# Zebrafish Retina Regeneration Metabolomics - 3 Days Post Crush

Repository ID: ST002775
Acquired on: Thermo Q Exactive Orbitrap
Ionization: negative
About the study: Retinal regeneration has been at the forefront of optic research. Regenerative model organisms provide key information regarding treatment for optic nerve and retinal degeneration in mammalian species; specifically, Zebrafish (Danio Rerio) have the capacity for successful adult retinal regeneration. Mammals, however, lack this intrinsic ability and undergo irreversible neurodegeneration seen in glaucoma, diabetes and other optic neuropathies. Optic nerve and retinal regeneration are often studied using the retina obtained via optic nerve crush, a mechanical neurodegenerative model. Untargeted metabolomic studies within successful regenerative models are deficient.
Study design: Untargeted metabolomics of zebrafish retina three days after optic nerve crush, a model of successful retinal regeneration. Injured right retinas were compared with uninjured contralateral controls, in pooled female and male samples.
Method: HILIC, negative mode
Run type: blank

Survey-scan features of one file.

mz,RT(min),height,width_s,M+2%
134.072,5.51,2.3e4,8,-
187.097,5.52,2.5e5,5,-
132.923,5.52,2.2e5,8,-
206.010,5.52,1.9e5,5,-
174.934,5.52,1.9e5,9,-
116.034,5.52,1.7e5,7,-
173.081,5.52,1.7e5,5,-
114.948,5.52,1.6e5,31,-
113.023,5.52,1.6e5,63,-
198.931,5.52,1.5e5,8,-
128.034,5.52,1.4e5,20,-
148.970,5.52,7.9e4,10,-
221.053,5.52,7.3e4,5,-
216.013,5.52,7.0e4,44,-
112.003,5.52,6.2e4,74,-
74.024,5.52,4.6e4,191,-
563.987,5.52,4.4e4,17,-
125.024,5.52,4.1e4,68,-
198.038,5.52,4.1e4,4,-
168.030,5.52,3.4e4,63,-
87.721,5.52,2.7e4,15,-
111.044,5.52,2.4e4,29,-
138.027,5.52,2.1e4,7,-
174.002,5.54,1.6e5,10,-
201.013,5.54,8.0e4,5,-
116.071,5.54,6.4e4,76,-
276.944,5.54,5.1e4,10,-
334.014,5.54,3.8e4,4,-
218.942,5.54,3.8e4,10,-
247.171,5.54,3.1e4,8,-
397.931,5.54,2.4e4,5,-
139.998,5.54,2.3e4,12,-
336.965,5.56,1.8e5,34,-
500.917,5.56,9.5e4,18,-
159.986,5.56,3.5e4,17,-
99.005,5.58,2.0e5,8,-
121.943,5.58,1.5e5,10,-
418.968,5.58,1.3e5,20,-
147.962,5.58,4.3e4,22,-
171.986,5.58,3.7e4,16,-
